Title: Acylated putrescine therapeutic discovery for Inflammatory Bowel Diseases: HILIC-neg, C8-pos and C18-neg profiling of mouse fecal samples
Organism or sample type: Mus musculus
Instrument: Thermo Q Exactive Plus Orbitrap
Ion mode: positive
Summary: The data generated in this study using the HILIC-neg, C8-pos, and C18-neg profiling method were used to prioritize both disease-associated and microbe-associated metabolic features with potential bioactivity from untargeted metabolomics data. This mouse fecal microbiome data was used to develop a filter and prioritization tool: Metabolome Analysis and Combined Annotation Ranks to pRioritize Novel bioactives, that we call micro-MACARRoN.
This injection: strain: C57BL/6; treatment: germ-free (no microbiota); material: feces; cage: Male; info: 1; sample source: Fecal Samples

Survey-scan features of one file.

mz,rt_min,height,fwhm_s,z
652.473,4.92,1.8e5,7,-
356.352,4.92,2.9e5,10,1
369.384,4.92,2.1e5,4,1
590.349,4.92,1.7e5,3,-
280.263,4.93,6.7e5,7,1
718.983,4.93,3.2e5,3,2
386.362,4.94,8.6e5,7,-
374.363,4.94,6.4e5,4,1
392.314,4.94,3.5e5,8,-
340.254,4.94,2.6e5,4,-
319.299,4.94,2.4e5,6,-
344.316,4.94,2.1e5,6,-
864.580,4.94,1.7e5,4,-
651.968,4.94,1.7e5,2,-
575.212,4.94,5.0e5,5,1
412.390,4.94,3.2e5,5,-
279.159,4.94,2.8e5,24,-
701.513,4.94,1.9e5,2,-
693.528,4.95,2.6e5,4,-
757.540,4.95,2.3e5,5,-
426.270,4.95,2.3e5,6,-
297.242,4.95,2.1e5,3,-
569.194,4.95,1.8e5,3,-
521.240,4.95,5.1e5,5,-
446.257,4.95,3.1e5,4,-
387.366,4.95,3.1e5,6,-
742.538,4.95,2.3e5,4,-
269.211,4.95,2.2e5,5,-
334.295,4.96,4.7e5,4,-
462.244,4.96,3.0e5,6,-
794.517,4.96,2.8e5,3,-
508.227,4.96,2.7e5,4,-
384.347,4.96,2.5e5,5,-
435.288,4.96,1.8e5,7,-
420.311,4.96,6.8e5,4,-
242.211,4.96,5.0e5,25,-
304.284,4.96,3.3e5,19,-
696.558,4.96,3.0e5,3,-
1096.839,4.96,2.6e5,4,1
792.652,4.96,2.3e5,3,-
